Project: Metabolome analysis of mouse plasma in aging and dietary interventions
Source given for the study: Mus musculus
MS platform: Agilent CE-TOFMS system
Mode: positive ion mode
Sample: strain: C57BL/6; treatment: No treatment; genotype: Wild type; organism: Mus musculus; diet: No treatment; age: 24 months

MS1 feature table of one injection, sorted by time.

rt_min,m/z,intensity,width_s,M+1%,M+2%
42.33,66.172,1.3e4,5,-,-
42.33,125.039,3.1e3,185,-,-
42.35,67.275,2.9e3,9,-,-
42.35,67.247,2.8e3,5,-,-
42.36,107.072,4.0e3,98,-,-
42.38,68.998,6.1e3,546,-,-
42.38,66.926,3.6e3,7,-,-
42.40,66.277,7.6e3,8,-,-
42.41,311.260,4.4e3,16,-,-
42.42,66.159,1.3e4,9,-,-
42.42,116.991,5.7e3,4,-,-
42.43,66.024,8.8e3,4,-,-
42.43,116.996,6.3e3,13,-,-
42.43,487.365,2.9e3,11,-,-
42.46,65.902,1.1e4,9,-,-
42.48,55.037,1.1e4,4,-,-
42.49,66.704,4.3e3,7,-,-
42.49,66.874,3.6e3,5,-,-
42.55,66.653,4.5e3,6,-,-
42.57,153.035,7.2e3,13,-,-
42.57,68.022,4.2e3,14,-,-
42.57,443.341,3.8e3,5,-,-
42.58,135.027,3.4e3,22,-,-
42.58,83.149,2.7e3,23,-,-
42.59,107.069,3.6e3,5,-,-
42.59,66.898,3.5e3,4,-,-
42.60,66.168,1.3e4,5,-,-
42.60,311.260,4.4e3,7,-,-
42.61,97.211,2.7e3,6,-,-
42.62,153.031,6.6e3,3,-,-
42.62,66.389,6.2e3,8,-,-
42.62,66.521,5.2e3,5,-,-
42.63,66.540,5.1e3,7,-,-
42.66,65.996,9.4e3,11,-,-
42.68,116.986,4.4e3,5,-,-
42.68,117.009,3.1e3,5,-,-
42.69,66.253,8.3e3,4,-,-
42.71,487.358,2.9e3,21,-,-
42.73,67.030,3.2e3,4,-,-
42.77,66.024,8.9e3,9,-,-
42.77,83.149,2.6e3,9,-,-
42.78,311.254,4.6e3,37,-,-
42.82,116.996,5.0e3,17,-,-
42.82,66.983,3.2e3,6,-,-
42.85,66.723,4.2e3,4,-,-
42.86,153.035,7.0e3,15,-,-
42.88,66.181,1.3e4,11,-,-
42.88,64.980,2.7e3,7,-,-
42.88,97.211,2.7e3,9,-,-
42.88,297.238,2.7e3,15,-,-
42.89,66.479,5.6e3,3,-,-
42.90,311.260,4.1e3,4,-,-
42.92,65.794,1.3e4,5,-,-
42.92,66.257,8.4e3,4,-,-
42.92,66.530,4.9e3,6,-,-
42.93,67.025,3.2e3,6,-,-
42.93,67.238,2.9e3,7,-,-
42.95,55.037,1.2e4,36,-,-
42.95,68.021,4.2e3,28,-,-
42.97,66.794,3.8e3,6,-,-
42.97,66.940,3.5e3,5,-,-
42.99,66.024,9.0e3,7,-,-
43.02,66.742,4.2e3,5,-,-
43.05,182.032,3.2e3,69,-,-
43.07,487.358,2.8e3,8,-,-
43.08,66.019,9.1e3,6,-,-
43.12,87.080,2.6e3,15,-,-
43.13,66.314,6.9e3,9,-,-
43.22,64.018,3.4e3,87,-,-
43.23,67.266,2.8e3,6,-,-
43.27,66.794,3.8e3,5,-,-
43.27,83.149,2.8e3,43,-,-
43.28,64.979,2.7e3,9,-,-
43.28,68.072,2.6e3,19,-,-
43.29,66.756,3.8e3,5,-,-
43.29,182.037,3.1e3,25,-,-
43.30,355.287,6.1e3,3,-,-
43.30,67.021,3.4e3,14,-,-
43.31,153.030,7.2e3,35,-,-
43.33,162.990,4.0e3,6,-,-
43.35,68.021,4.0e3,7,-,-
43.36,66.785,3.9e3,8,-,-
43.38,297.245,2.9e3,78,-,-
43.39,97.171,8.8e3,367,-,-
43.39,182.032,3.3e3,14,-,-
43.40,65.794,1.3e4,5,-,-
43.41,116.991,5.3e3,4,-,-
43.41,67.332,2.6e3,6,-,-
43.42,66.371,6.4e3,7,-,-
43.43,107.072,3.9e3,75,-,-
43.46,66.295,7.3e3,6,-,-
43.46,153.035,6.5e3,4,-,-
43.46,311.254,4.7e3,34,-,-
43.49,487.358,2.9e3,19,-,-
43.52,67.025,3.4e3,18,-,-
43.52,297.245,2.7e3,13,-,-
43.53,153.031,6.5e3,9,-,-
43.56,66.230,8.9e3,11,-,-
43.56,116.996,5.2e3,11,-,-
43.57,66.832,3.7e3,6,-,-
